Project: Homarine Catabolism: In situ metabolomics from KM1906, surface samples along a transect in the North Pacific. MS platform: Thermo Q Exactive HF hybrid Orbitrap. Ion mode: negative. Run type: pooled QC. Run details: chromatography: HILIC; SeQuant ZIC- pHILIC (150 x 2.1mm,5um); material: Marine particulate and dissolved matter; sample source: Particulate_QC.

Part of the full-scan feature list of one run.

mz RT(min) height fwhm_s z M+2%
365.197 1.63 1.4e5 17 - -
285.207 1.63 8.5e4 7 - -
591.249 1.63 7.9e4 8 - -
212.132 1.65 1.6e5 27 - -
167.107 1.65 1.1e5 9 - -
227.080 1.65 1.1e5 25 - -
218.057 1.65 1.1e5 6 - -
183.138 1.65 1.1e5 12 - -
65.997 1.65 1.1e5 11 - -
221.082 1.66 3.8e5 9 - -
201.113 1.66 1.3e5 18 - -
241.217 1.66 8.9e4 84 - -
155.107 1.66 8.8e4 16 - -
118.917 1.66 8.2e4 21 - -
326.188 1.66 7.1e4 37 - -
177.091 1.68 2.4e5 8 - -
114.935 1.68 2.1e5 4 - -
199.133 1.68 2.1e5 10 - -
239.140 1.68 1.7e5 71 - -
292.192 1.68 9.8e4 24 - -
227.084 1.68 8.7e4 8 - -
217.144 1.68 8.5e4 8 - -
211.133 1.68 8.3e4 9 - -
229.181 1.68 7.4e4 4 - -
351.218 1.69 3.4e5 13 - -
327.218 1.69 1.3e5 13 - -
148.112 1.69 1.0e5 16 - -
197.118 1.69 8.8e4 5 - -
407.207 1.69 8.2e4 12 - -
215.083 1.69 8.1e4 20 - -
479.791 1.71 3.1e5 9 - -
283.155 1.71 2.9e5 7 - -
159.102 1.71 2.4e5 7 - -
211.912 1.71 2.3e5 19 - -
276.911 1.71 1.3e5 9 - -
277.910 1.71 1.2e5 11 - -
300.979 1.71 9.9e4 21 - -
292.891 1.71 9.1e4 22 - -
153.091 1.71 8.1e4 10 - -
155.946 1.71 7.3e4 10 - -
336.327 1.72 2.5e5 130 1 -
139.112 1.72 1.9e5 7 - -
151.075 1.72 1.2e5 9 - -
227.077 1.72 1.1e5 18 - -
169.123 1.72 1.0e5 18 - -
165.018 1.72 6.8e4 7 - -
63.961 1.72 6.7e4 18 - -
323.187 1.74 3.5e5 11 - -
277.156 1.74 3.0e5 11 - -
325.202 1.74 2.5e5 13 - -
165.040 1.74 2.4e5 9 - -
61.017 1.74 2.2e5 9 - -
82.040 1.74 1.5e5 15 - -
213.022 1.74 9.1e4 7 - -
227.129 1.74 8.5e4 16 - -
126.904 1.74 7.7e4 54 - -
87.044 1.76 4.0e5 48 - -
195.102 1.76 1.2e5 8 - -
80.916 1.76 6.8e4 16 - -
138.943 1.76 5.5e4 9 - -
185.118 1.77 1.5e5 13 - -
257.139 1.79 1.3e5 9 - -
191.987 1.79 1.2e5 8 - -
125.096 1.79 7.4e4 7 - -
128.034 1.79 7.0e4 19 - -
311.169 1.80 2.7e5 388 - -
141.091 1.80 8.7e4 23 - -
196.170 1.80 7.6e4 11 - -
193.087 1.80 6.7e4 5 - -
61.001 1.82 2.6e5 41 - -
201.149 1.82 2.6e5 7 - -
212.131 1.82 1.3e5 46 - -
174.954 1.82 9.1e4 30 - -
209.118 1.82 7.3e4 8 - -
138.940 1.83 7.9e4 98 - -
188.092 1.83 5.9e4 17 - -
185.027 1.85 3.1e5 8 - -
175.097 1.85 1.2e5 10 - -
314.209 1.85 1.2e5 11 - -
113.060 1.85 8.4e4 11 - -
413.239 1.85 7.2e4 6 - -
237.113 1.85 5.4e4 11 - -
145.086 1.87 3.2e5 7 - -
261.128 1.87 2.5e5 12 - -
263.140 1.87 1.9e5 11 - -
181.086 1.87 7.0e4 32 - -
61.001 1.88 2.3e5 5 - -
112.984 1.88 1.5e5 7 - -
380.977 1.88 9.6e4 10 - -
65.997 1.88 8.8e4 12 - -
215.081 1.88 6.2e4 9 - -
344.219 1.88 5.9e4 8 - -
213.963 1.90 1.8e5 7 - -
286.912 1.90 7.5e4 23 - -
369.213 1.91 6.9e4 6 - -
170.996 1.91 6.9e4 20 - -
325.184 1.93 3.0e5 121 - -
163.076 1.93 1.3e5 11 - -
179.034 1.93 1.1e5 9 - -
300.979 1.93 1.0e5 9 - -
312.172 1.93 7.8e4 21 - -
127.075 1.93 6.6e4 6 - -
82.029 1.93 5.9e4 8 - -
155.070 1.95 1.2e5 29 - -
248.080 1.95 9.2e4 15 - -
154.086 1.96 1.7e5 78 - -
228.160 1.96 1.5e5 9 - -
334.177 1.96 8.4e4 11 - -
111.044 1.96 7.7e4 8 - -
243.124 1.96 7.0e4 15 - -
474.286 1.98 7.9e4 6 - -
281.160 1.98 6.4e4 5 - -
129.055 1.99 3.2e5 12 - -
97.028 1.99 6.2e4 9 - -
273.883 1.99 5.8e4 19 - -
181.050 1.99 5.6e4 6 - -
300.193 2.01 2.0e5 11 - -
137.023 2.01 1.4e5 6 - -
371.230 2.01 9.4e4 15 - -
364.188 2.01 7.8e4 12 - -
193.050 2.01 7.6e4 10 - -
367.213 2.01 6.8e4 18 - -
155.946 2.01 5.6e4 15 - -
330.203 2.02 1.4e5 16 - -
149.060 2.02 9.3e4 12 - -
149.076 2.02 8.2e4 9 - -
337.330 2.02 7.0e4 15 - -
167.070 2.04 1.0e5 12 - -
243.160 2.04 7.4e4 8 - -
210.931 2.04 5.6e4 15 - -
138.019 2.06 1.8e5 13 - -
339.904 2.06 1.0e5 35 - -
225.007 2.06 8.4e4 7 - -
193.066 2.06 6.5e4 10 - -
247.112 2.07 1.6e5 10 - -
339.200 2.07 1.3e5 121 - -
135.035 2.07 5.9e4 20 - -
113.023 2.07 5.7e4 9 - -
120.056 2.09 1.1e5 5 - -
164.034 2.09 8.7e4 17 - -
292.892 2.09 7.2e4 11 - -
181.991 2.10 9.2e4 9 - -
114.935 2.12 2.4e5 31 - -
215.140 2.12 1.5e5 8 - -
401.158 2.12 8.8e4 8 - -
134.006 2.12 8.5e4 7 - -
169.066 2.12 7.8e4 7 - -
113.060 2.12 7.7e4 14 - -
391.199 2.12 5.9e4 4 - -
622.989 2.13 1.4e5 8 - -
61.017 2.13 1.3e5 10 - -
327.135 2.13 9.2e4 9 - -
68.013 2.13 7.7e4 13 - -
203.092 2.13 6.8e4 7 - -
197.081 2.13 5.3e4 22 - -
63.961 2.13 5.2e4 12 - -
620.992 2.15 1.2e5 10 - -
310.902 2.15 9.0e4 8 - -
227.074 2.15 8.7e4 19 - -
118.917 2.15 6.1e4 8 - -
214.144 2.17 1.3e5 6 - -
65.997 2.17 1.1e5 9 - -
139.006 2.18 4.0e5 5 - -
135.044 2.18 3.2e5 6 - -
141.000 2.18 2.1e5 9 - -
157.086 2.18 2.0e5 24 - -
258.107 2.18 8.9e4 5 - -
227.140 2.20 1.3e5 8 - -
168.980 2.20 1.3e5 8 - -
143.070 2.20 1.1e5 10 - -
531.054 2.20 1.1e5 8 - -
529.057 2.20 1.1e5 6 - -
109.065 2.20 1.0e5 7 - -
210.931 2.20 7.8e4 6 - -
546.257 2.21 1.4e5 7 1 -
91.029 2.21 1.3e5 6 - -
127.039 2.21 1.0e5 8 - -
193.086 2.21 9.6e4 8 - -
65.013 2.21 8.0e4 6 - -
387.225 2.21 7.5e4 11 - -
201.076 2.21 5.5e4 16 - -
293.151 2.23 2.8e5 8 - -
173.081 2.23 9.1e4 10 - -
107.049 2.23 7.7e4 16 - -
93.000 2.24 3.8e5 3 - -
199.097 2.24 1.3e5 12 - -
217.108 2.24 9.9e4 9 - -
75.961 2.24 7.8e4 8 - -
474.286 2.24 7.6e4 10 - -
241.073 2.24 7.5e4 5 - -
75.989 2.24 6.1e4 4 - -
461.117 2.24 5.6e4 5 - -
167.087 2.26 2.8e5 4 - -
163.076 2.26 2.7e5 8 - -
185.081 2.26 2.4e5 6 - -
115.039 2.26 2.2e5 6 - -
151.039 2.26 1.9e5 6 - -
169.086 2.26 1.9e5 7 - -
357.215 2.26 1.5e5 12 - -
225.161 2.26 1.4e5 5 - -
316.188 2.26 1.2e5 11 - -
125.060 2.26 1.1e5 7 - -
286.177 2.26 9.6e4 17 - -
423.143 2.26 8.7e4 5 - -
127.075 2.26 8.3e4 12 - -
394.942 2.26 8.2e4 9 - -
80.916 2.26 6.3e4 17 - -
309.101 2.28 3.7e5 4 - -
261.134 2.28 3.0e5 5 - -
272.162 2.28 2.9e5 5 - -
302.172 2.28 2.9e5 5 - -
343.199 2.28 2.6e5 4 - -
143.070 2.28 1.9e5 9 - -
141.055 2.28 1.8e5 4 - -
265.119 2.28 1.7e5 6 - -
187.097 2.28 1.7e5 43 - -
136.070 2.28 1.6e5 4 - -
171.066 2.28 1.6e5 7 - -
247.119 2.28 1.5e5 6 - -
459.120 2.28 1.2e5 6 - -
215.092 2.28 1.2e5 4 - -
203.092 2.28 1.1e5 6 - -
497.093 2.28 1.1e5 4 - -
159.066 2.28 1.0e5 10 - -
458.262 2.28 9.9e4 6 - -
197.081 2.28 9.9e4 5 - -
145.086 2.28 9.7e4 4 - -
165.018 2.28 9.3e4 22 - -
133.991 2.28 8.3e4 12 - -
137.060 2.28 6.7e4 5 - -
187.061 2.28 6.4e4 15 - -
63.961 2.28 6.1e4 18 - -
107.035 2.29 4.0e5 4 - -
109.040 2.29 3.4e5 4 - -
132.056 2.29 2.9e5 6 - -
243.160 2.29 2.9e5 4 - -
82.040 2.29 2.3e5 4 - -
187.108 2.29 2.1e5 7 - -
129.055 2.29 1.9e5 6 - -
312.171 2.29 1.8e5 7 - -
145.051 2.29 1.8e5 8 - -
279.135 2.29 1.7e5 4 - -
82.029 2.29 1.4e5 10 - -
190.054 2.29 1.4e5 4 - -
258.146 2.29 1.2e5 5 - -
136.051 2.29 9.9e4 11 - -
142.957 2.29 9.7e4 4 - -
122.071 2.29 9.5e4 7 - -
157.050 2.29 9.0e4 5 - -
99.044 2.29 8.9e4 16 - -
188.092 2.29 8.3e4 53 - -
288.157 2.29 8.1e4 9 - -
113.023 2.29 6.9e4 36 - -
117.055 2.29 6.8e4 20 - -
103.039 2.29 6.7e4 13 - -
183.066 2.29 6.5e4 10 - -
329.183 2.29 6.4e4 7 - -
87.008 2.29 6.2e4 20 - -
277.144 2.29 5.5e4 10 - -
61.017 2.31 2.4e5 8 - -
137.035 2.31 7.3e4 14 - -
128.034 2.31 6.6e4 16 - -
61.017 2.32 9.6e4 13 - -
219.081 2.32 8.3e4 5 - -
88.987 2.32 6.6e4 20 - -
156.943 2.34 6.5e4 16 - -
141.937 2.34 5.5e4 9 - -
61.998 2.35 1.7e5 74 - -
174.954 2.38 1.6e5 34 - -
300.979 2.38 1.1e5 22 - -
170.996 2.38 9.9e4 48 - -
358.881 2.38 5.6e4 9 - -
233.924 2.40 5.7e4 13 - -
194.939 2.42 1.6e5 18 - -
169.097 2.45 9.4e4 46 - -
292.192 2.45 5.7e4 27 - -
414.875 2.45 5.2e4 8 - -
72.008 2.46 6.0e4 13 - -
118.917 2.46 5.5e4 7 - -
173.957 2.48 2.1e5 37 - -
208.934 2.48 2.1e5 53 - -
61.115 2.48 1.2e5 33 - -
162.959 2.48 6.9e4 26 - -
234.932 2.48 5.8e4 18 - -
232.924 2.49 3.0e5 79 - -
114.935 2.49 2.9e5 17 - -
337.906 2.49 2.8e5 44 - -
310.902 2.49 1.3e5 38 - -
292.891 2.49 1.3e5 31 - -
168.049 2.49 1.3e5 60 - -
227.071 2.51 1.1e5 23 - -
184.937 2.51 9.2e4 26 - -
298.914 2.51 8.3e4 8 - -
171.024 2.51 5.6e4 16 - -
182.012 2.52 1.2e5 29 - -
155.946 2.52 1.0e5 30 - -
215.082 2.52 6.1e4 6 - -
116.933 2.54 1.3e5 56 - -
123.901 2.54 1.3e5 30 - -
283.630 2.54 6.4e4 38 - -
212.017 2.56 1.4e5 120 - -
376.934 2.56 1.1e5 8 - -
298.956 2.56 9.8e4 15 - -
98.955 2.59 8.7e4 17 - -
88.039 2.59 8.1e4 28 - -
219.175 2.59 6.4e4 17 - -
193.066 2.59 5.8e4 20 - -
212.240 2.59 5.5e4 7 - -
114.935 2.60 2.6e5 4 - -
228.070 2.60 1.0e5 31 - -
240.088 2.60 7.6e4 15 - -
157.086 2.60 7.2e4 51 - -
61.036 2.62 6.7e4 12 - -
226.072 2.63 8.5e4 19 - -
61.001 2.65 2.8e5 33 - -
258.098 2.65 1.2e5 23 - -
212.131 2.65 1.2e5 31 - -
91.029 2.66 3.0e5 10 - -
141.000 2.66 2.5e5 59 - -
77.968 2.66 2.0e5 156 - -
65.013 2.66 2.0e5 8 - -
145.051 2.66 1.9e5 8 - -
65.997 2.66 1.6e5 9 - -
110.035 2.66 1.5e5 7 - -
123.055 2.66 1.4e5 5 - -
120.056 2.66 1.4e5 10 - -
134.035 2.66 1.3e5 13 - -
150.066 2.66 1.2e5 10 - -
81.045 2.66 1.2e5 8 - -
95.024 2.66 1.1e5 22 - -
148.051 2.66 1.0e5 9 - -
105.045 2.66 9.9e4 11 - -
121.051 2.66 8.9e4 11 - -
173.081 2.66 5.3e4 9 - -
126.986 2.68 9.3e4 23 - -
99.008 2.68 5.7e4 19 - -
241.083 2.70 2.3e5 30 - -
82.029 2.70 1.8e5 8 - -
286.912 2.70 9.7e4 51 - -
136.051 2.70 9.5e4 11 - -
151.039 2.70 5.7e4 26 - -
87.008 2.71 5.8e4 21 - -
212.134 2.73 1.3e5 12 - -
277.060 2.73 9.7e4 26 - -
358.881 2.73 7.4e4 14 - -
82.040 2.74 2.7e5 9 - -
114.019 2.74 9.6e4 20 - -
88.003 2.74 6.9e4 27 - -
219.175 2.76 6.1e4 13 - -
192.981 2.77 3.8e5 22 - -
304.079 2.77 1.5e5 11 - -
185.009 2.79 6.4e4 6 - -
134.972 2.80 8.2e4 71 - -
72.008 2.80 5.7e4 6 - -
127.039 2.80 5.6e4 14 - -
227.057 2.83 5.8e4 11 - -
300.979 2.85 7.7e4 22 - -
265.157 2.85 6.3e4 77 - -
112.998 2.86 6.7e4 26 - -
159.102 2.86 6.0e4 9 - -
201.124 2.88 2.0e5 25 - -
140.009 2.88 1.8e5 31 - -
61.017 2.88 1.1e5 17 - -
227.066 2.94 9.6e4 23 - -
238.127 2.94 9.3e4 89 - -
74.990 2.94 5.2e4 9 - -
61.001 2.96 2.6e5 53 - -
114.935 2.96 2.5e5 9 - -
61.115 2.96 1.6e5 19 - -
258.146 2.96 6.8e4 6 - -
358.881 2.96 6.1e4 21 - -
165.018 2.97 6.1e4 7 - -
206.046 2.97 5.7e4 19 - -
126.904 2.99 2.3e5 24 - -
117.055 2.99 6.0e4 11 - -
65.013 3.00 2.8e5 6 - -
109.040 3.00 2.4e5 18 - -
91.029 3.00 2.2e5 4 - -
92.024 3.00 1.8e5 6 - -
68.013 3.00 1.3e5 7 - -
81.045 3.00 9.1e4 17 - -
169.053 3.00 7.9e4 19 - -
121.040 3.00 7.8e4 19 - -
126.038 3.00 7.6e4 30 - -
100.039 3.00 6.6e4 24 - -
214.081 3.02 4.0e5 13 - -
61.017 3.02 2.4e5 7 - -
211.911 3.02 1.5e5 6 - -
212.236 3.02 1.1e5 7 - -
111.019 3.02 5.8e4 8 - -
210.931 3.03 9.8e4 116 - -
154.992 3.03 9.5e4 16 - -
300.979 3.03 9.1e4 19 - -
276.932 3.05 6.1e4 7 - -
128.053 3.06 1.1e5 18 - -
136.947 3.08 1.2e5 68 - -
231.135 3.08 1.1e5 40 - -
248.080 3.08 1.0e5 44 - -
188.092 3.08 6.3e4 16 - -
185.154 3.11 6.9e4 28 - -
